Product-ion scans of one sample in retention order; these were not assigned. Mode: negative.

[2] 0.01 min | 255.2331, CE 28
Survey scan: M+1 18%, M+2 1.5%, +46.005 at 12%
# MZ;abundance
63.807;11
255.233;1000

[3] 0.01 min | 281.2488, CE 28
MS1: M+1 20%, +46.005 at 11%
# MZ;abundance
215.163;7
281.249;1000

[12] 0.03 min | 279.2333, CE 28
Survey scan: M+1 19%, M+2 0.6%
# MZ;abundance
69.807;11
279.233;1000

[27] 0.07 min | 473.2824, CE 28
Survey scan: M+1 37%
# MZ;abundance
50.849;28
73.806;26
83.959;29
87.540;26
154.352;27
215.122;28
240.444;32
473.283;1000

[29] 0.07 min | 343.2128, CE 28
# MZ;abundance
52.901;262
59.014;374
62.092;252
213.114;294
286.082;305
297.244;1000
300.967;375
301.065;281
325.203;407
343.216;797

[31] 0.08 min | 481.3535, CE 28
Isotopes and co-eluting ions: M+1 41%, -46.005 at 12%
# MZ;abundance
82.903;457
112.871;390
157.996;382
213.031;511
216.242;1000

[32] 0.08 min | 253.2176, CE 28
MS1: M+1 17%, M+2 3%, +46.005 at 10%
# MZ;abundance
235.132;5
253.218;1000

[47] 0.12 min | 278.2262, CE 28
# MZ;abundance
59.014;1000
83.920;440
221.154;529
261.225;470

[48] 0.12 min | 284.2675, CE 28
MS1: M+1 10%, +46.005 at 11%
# MZ;abundance
87.008;13
88.000;12
152.071;12
186.161;12
217.174;21
266.187;13
267.196;18
284.268;1000

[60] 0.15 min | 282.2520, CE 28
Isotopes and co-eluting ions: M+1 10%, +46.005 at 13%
# MZ;abundance
214.775;6
214.795;5
282.252;1000

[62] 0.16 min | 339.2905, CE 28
# MZ;abundance
94.127;50
101.025;142
160.965;47
214.992;53
215.013;91
254.791;41
297.248;42
339.290;1000

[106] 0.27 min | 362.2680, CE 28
# MZ;abundance
57.980;268
61.988;1000
95.862;244
123.045;244
255.234;669
300.964;727

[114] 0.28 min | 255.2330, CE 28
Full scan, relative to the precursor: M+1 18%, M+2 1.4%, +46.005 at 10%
# MZ;abundance
214.805;6
255.233;1000

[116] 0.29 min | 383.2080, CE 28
# MZ;abundance
53.077;807
69.932;916
120.154;892
300.969;1000
339.038;975

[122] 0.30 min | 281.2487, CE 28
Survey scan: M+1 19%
# MZ;abundance
70.311;10
281.249;1000

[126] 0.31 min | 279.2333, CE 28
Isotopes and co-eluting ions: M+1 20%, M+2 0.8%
# MZ;abundance
69.807;10
279.233;1000

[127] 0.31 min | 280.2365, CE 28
# MZ;abundance
59.014;6
70.058;8
181.124;7
195.140;12
227.984;7
262.226;5
280.237;1000

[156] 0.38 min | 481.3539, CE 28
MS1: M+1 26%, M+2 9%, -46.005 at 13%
# MZ;abundance
62.930;249
213.762;1000
300.958;550
391.086;304

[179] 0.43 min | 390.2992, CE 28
# MZ;abundance
61.988;1000
73.993;99
214.759;280
272.059;113
283.264;359
300.945;157
300.976;174

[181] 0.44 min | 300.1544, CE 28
# MZ;abundance
59.014;49
221.192;23
255.233;1000
257.228;37
265.181;78
283.192;31

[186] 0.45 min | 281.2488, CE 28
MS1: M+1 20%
# MZ;abundance
281.175;9
281.249;1000
281.324;5
281.341;6

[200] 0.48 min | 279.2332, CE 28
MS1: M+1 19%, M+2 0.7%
# MZ;abundance
279.160;7
279.233;1000
279.304;7

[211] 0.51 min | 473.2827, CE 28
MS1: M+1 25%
# MZ;abundance
52.588;25
52.590;19
116.190;16
213.390;58
300.953;22
371.394;20
473.283;1000

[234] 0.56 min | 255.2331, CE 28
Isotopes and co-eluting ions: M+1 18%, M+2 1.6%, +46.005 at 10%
# MZ;abundance
63.807;12
255.233;1000

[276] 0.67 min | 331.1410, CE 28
# MZ;abundance
57.035;394
59.014;527
87.009;543
95.033;320
112.986;739
136.909;391
166.155;289
170.871;369
213.999;1000
224.835;370
233.895;319
235.233;301
246.758;309
258.821;876
262.287;362
300.955;603
302.812;502

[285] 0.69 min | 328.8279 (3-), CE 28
# MZ;abundance
77.785;23
86.767;23
87.009;43
94.917;267
105.843;26
112.986;45
133.550;23
134.074;28
136.910;119
138.907;1000
141.754;23
143.071;50
146.938;35
172.077;25
180.899;51
182.897;773
215.312;58
245.994;23
282.254;30
283.262;26
284.245;88
300.964;36

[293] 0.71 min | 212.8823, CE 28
# MZ;abundance
59.014;20
68.995;62
112.986;188
118.895;402
125.097;22
139.113;21
141.894;25
151.113;38
166.994;21
168.892;51
168.990;1000
169.087;41
169.124;49
195.103;27
212.882;211

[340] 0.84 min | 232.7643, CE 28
# MZ;abundance
99.926;29
112.986;31
127.870;24
132.868;707
134.866;1000
143.952;23
144.960;32
157.931;41
175.942;37
176.941;31
186.933;41
187.941;61
188.943;33
200.781;21
217.212;51
232.764;385

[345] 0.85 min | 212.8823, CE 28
# MZ;abundance
68.995;35
112.986;133
118.895;275
151.113;21
168.892;38
168.990;1000
169.088;42
169.123;36
195.103;20
212.882;157

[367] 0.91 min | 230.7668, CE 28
# MZ;abundance
57.035;24
59.014;78
97.030;37
125.873;50
132.868;1000
143.072;31
157.931;26
171.104;27
175.941;31
181.898;33
182.897;29
184.951;116
186.933;26
187.942;33
217.211;38
230.767;226

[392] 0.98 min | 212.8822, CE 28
# MZ;abundance
68.995;32
112.986;105
118.895;223
151.113;23
168.892;41
168.990;1000
169.087;32
169.124;41
212.882;154

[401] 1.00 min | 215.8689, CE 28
# MZ;abundance
57.035;28
59.014;41
73.029;27
125.098;24
125.874;1000
126.882;33
153.092;25
153.129;41
157.863;158
170.871;31
171.103;55
197.118;45

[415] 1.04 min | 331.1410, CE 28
# MZ;abundance
55.084;264
57.035;433
59.014;657
61.988;402
87.009;672
112.986;1000
125.143;297
164.050;307
174.073;309
258.823;637
307.238;354
331.139;705

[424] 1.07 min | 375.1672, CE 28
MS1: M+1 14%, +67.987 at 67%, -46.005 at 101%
# MZ;abundance
57.035;539
61.988;532
70.053;330
73.029;379
87.009;1000
138.071;296
143.072;620
204.831;321
215.798;431
215.818;793
283.093;401
300.969;478
329.161;847
375.163;519

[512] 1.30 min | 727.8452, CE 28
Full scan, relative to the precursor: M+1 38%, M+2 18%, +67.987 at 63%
# MZ;abundance
61.020;29
102.957;251
104.955;29
112.986;1000
113.989;36
114.990;44
130.039;23
170.945;42
180.973;117
186.138;29
238.932;158
240.928;26
248.961;267
300.964;116
306.921;88
316.948;183
374.908;66
384.938;50
452.922;24

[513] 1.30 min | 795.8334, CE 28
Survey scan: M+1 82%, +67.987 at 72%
# MZ;abundance
61.043;21
64.083;24
82.037;25
102.957;205
104.954;30
112.986;1000
113.989;33
170.945;29
173.820;28
180.973;145
238.932;150
240.927;29
248.961;336
300.965;103
306.920;108
316.949;186
384.938;40
452.919;41
549.536;28
559.434;31
575.277;28

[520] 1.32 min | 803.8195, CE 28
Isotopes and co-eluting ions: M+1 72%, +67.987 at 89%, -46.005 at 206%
# MZ;abundance
102.957;211
104.954;48
112.986;1000
124.008;97
170.946;34
180.973;135
191.995;217
238.933;122
248.961;326
300.949;73
300.982;72
306.921;87
316.950;229
327.972;49
374.908;36
384.935;88
395.960;96
452.924;46
463.939;47
531.938;47
621.520;38
636.745;35

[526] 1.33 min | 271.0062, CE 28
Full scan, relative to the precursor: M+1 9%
# MZ;abundance
59.014;27
87.009;35
112.986;37
135.032;1000
203.019;218
203.082;53

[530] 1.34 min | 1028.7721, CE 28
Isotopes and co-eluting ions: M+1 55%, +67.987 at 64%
# MZ;abundance
74.094;37
102.941;38
102.957;104
112.986;1000
116.012;39
180.973;181
217.230;87
238.932;97
248.961;419
300.955;57
306.921;57
316.947;266
384.936;82
452.924;110
464.967;37
468.891;38
520.912;104
536.882;37
542.513;40
588.894;81
664.184;42
778.438;42

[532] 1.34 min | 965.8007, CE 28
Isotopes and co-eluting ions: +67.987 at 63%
# MZ;abundance
74.994;29
102.957;160
104.954;35
112.986;1000
145.993;36
180.973;184
184.054;34
238.932;162
248.961;316
300.961;165
306.919;133
316.948;213
374.908;53
384.935;96
442.898;50
452.926;40
510.879;36
878.396;35

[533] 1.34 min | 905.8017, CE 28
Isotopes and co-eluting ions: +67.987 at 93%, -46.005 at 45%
# MZ;abundance
102.957;182
112.986;1000
166.033;48
180.973;138
217.898;64
238.932;120
248.961;314
292.201;45
292.989;50
306.921;126
316.949;161
374.908;49
384.936;84

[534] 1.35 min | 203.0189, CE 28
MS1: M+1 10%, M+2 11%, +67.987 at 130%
# MZ;abundance
92.026;33
135.032;1000
136.036;25

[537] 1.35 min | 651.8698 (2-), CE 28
# MZ;abundance
92.928;90
102.957;430
112.986;1000
170.945;77
180.973;175
215.050;78
228.903;66
238.932;293
248.961;420
292.988;52
296.891;49
300.960;46
306.920;204
316.948;254
374.908;146
384.936;93
432.869;41
442.893;91
452.923;96
510.882;104
515.282;44
578.864;85

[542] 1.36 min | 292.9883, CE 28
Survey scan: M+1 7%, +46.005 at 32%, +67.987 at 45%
# MZ;abundance
89.025;135
112.986;43
157.013;1000
157.037;29
225.001;686
292.989;41

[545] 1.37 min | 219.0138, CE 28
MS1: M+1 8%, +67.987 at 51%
# MZ;abundance
135.032;58
151.026;1000

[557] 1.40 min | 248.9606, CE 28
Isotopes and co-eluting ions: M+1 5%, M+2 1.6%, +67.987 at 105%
# MZ;abundance
112.986;1000

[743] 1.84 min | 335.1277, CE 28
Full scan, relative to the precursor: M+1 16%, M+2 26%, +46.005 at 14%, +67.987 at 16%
# MZ;abundance
57.035;514
59.014;416
80.974;382
87.009;298
97.066;295
99.045;287
159.051;448
187.046;1000
212.823;674
212.848;734
299.187;903
300.953;711
300.989;353
320.033;291

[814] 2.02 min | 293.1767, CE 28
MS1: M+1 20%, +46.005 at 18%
# MZ;abundance
71.013;96
192.116;30
220.147;334
221.155;964
222.158;42
236.106;1000
237.110;47
249.186;163
293.177;366

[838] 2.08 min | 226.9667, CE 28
# MZ;abundance
57.035;48
59.014;46
68.995;41
71.013;29
83.050;59
86.994;30
87.009;46
97.066;42
102.989;31
112.986;107
114.990;100
127.040;39
130.984;758
131.984;37
132.979;36
158.979;1000
159.980;59
165.128;44
183.103;81
183.140;114
209.119;81
214.752;43

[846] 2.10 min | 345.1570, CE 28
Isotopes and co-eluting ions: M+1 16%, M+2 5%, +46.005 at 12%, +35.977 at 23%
# MZ;abundance
57.035;628
59.014;863
61.988;356
73.029;408
87.009;845
89.024;341
97.030;327
99.046;430
100.074;378
112.986;736
113.061;769
139.077;447
218.018;703
299.151;532
345.157;1000

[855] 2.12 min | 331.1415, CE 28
# MZ;abundance
57.035;725
59.014;941
68.995;471
71.013;479
82.870;417
87.009;644
94.931;365
99.045;1000
112.985;816
213.947;814
262.930;491
285.133;700
300.959;625
331.138;802

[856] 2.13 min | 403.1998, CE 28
# MZ;abundance
57.035;461
61.988;1000
68.995;336
73.029;413
87.009;359
99.046;263
112.986;458
113.061;441
216.270;464
231.165;252
403.200;698

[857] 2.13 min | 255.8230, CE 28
# MZ;abundance
217.851;21
219.846;1000
255.823;62

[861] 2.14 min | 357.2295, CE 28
# MZ;abundance
57.035;634
59.014;928
68.995;483
87.009;715
99.926;1000
100.926;446
112.986;875
116.929;551
125.061;530
155.108;417
300.976;612
311.151;769
357.232;985

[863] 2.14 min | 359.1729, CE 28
# MZ;abundance
57.035;363
59.014;1000
61.988;308
71.049;308
73.029;309
87.009;483
97.067;379
99.046;431
100.934;394
110.127;281
112.986;599
116.928;316
121.103;294
123.105;288
300.973;630
313.166;700
359.172;742

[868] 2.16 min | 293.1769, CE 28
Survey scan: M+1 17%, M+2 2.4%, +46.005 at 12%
# MZ;abundance
59.014;29
71.013;94
99.925;21
116.929;31
182.230;21
192.116;24
193.160;22
217.825;24
220.147;293
221.155;938
222.157;28
236.106;1000
236.133;47
237.110;31
249.186;146
293.176;413

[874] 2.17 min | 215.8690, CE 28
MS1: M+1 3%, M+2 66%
# MZ;abundance
59.014;27
87.009;21
97.066;21
125.098;20
125.874;1000
126.881;44
153.128;23
157.863;135
170.871;38
171.103;50
177.903;133
179.901;31
197.118;21

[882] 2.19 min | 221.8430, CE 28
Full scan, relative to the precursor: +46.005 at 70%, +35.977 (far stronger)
# MZ;abundance
73.904;6
79.005;6
110.038;12
116.026;7
123.045;6
152.048;59
162.839;40
176.837;11
203.832;15
217.257;8
217.277;8
221.843;1000

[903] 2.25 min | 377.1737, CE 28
# MZ;abundance
53.917;206
61.988;530
69.101;220
89.015;258
99.046;250
100.934;202
110.051;228
126.846;212
148.950;327
199.134;1000
214.766;680
300.975;262
335.715;223
341.233;406

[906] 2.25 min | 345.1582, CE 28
# MZ;abundance
57.035;285
59.014;229
87.009;417
97.066;225
99.045;234
100.916;173
112.986;376
113.061;193
116.929;260
149.063;208
217.273;377
345.156;1000

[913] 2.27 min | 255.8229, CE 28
# MZ;abundance
219.846;1000
255.823;51

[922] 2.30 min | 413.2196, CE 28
# MZ;abundance
57.035;425
59.014;1000
61.988;484
68.892;307
69.987;302
87.009;594
99.045;458
100.934;537
112.986;828
116.929;392
123.846;308
217.273;687
230.864;334
246.917;284
290.091;336

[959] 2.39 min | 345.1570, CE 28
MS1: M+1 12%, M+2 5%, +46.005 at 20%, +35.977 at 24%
# MZ;abundance
55.015;180
57.035;373
59.014;258
87.009;356
97.066;293
99.045;238
112.986;467
113.061;436
293.200;262
299.148;255
314.986;200
345.157;1000

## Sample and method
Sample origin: Mus musculus
Mass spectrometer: Thermo Q Exactive HF hybrid Orbitrap
Study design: Lipidomics of liver from wild-type and Cyp2c44 knockout mice on standard chow, testing whether loss of the epoxygenase changes hepatic lipid and fatty acid levels. Liver homogenates were analysed in positive and negative ionisation modes.
Sample: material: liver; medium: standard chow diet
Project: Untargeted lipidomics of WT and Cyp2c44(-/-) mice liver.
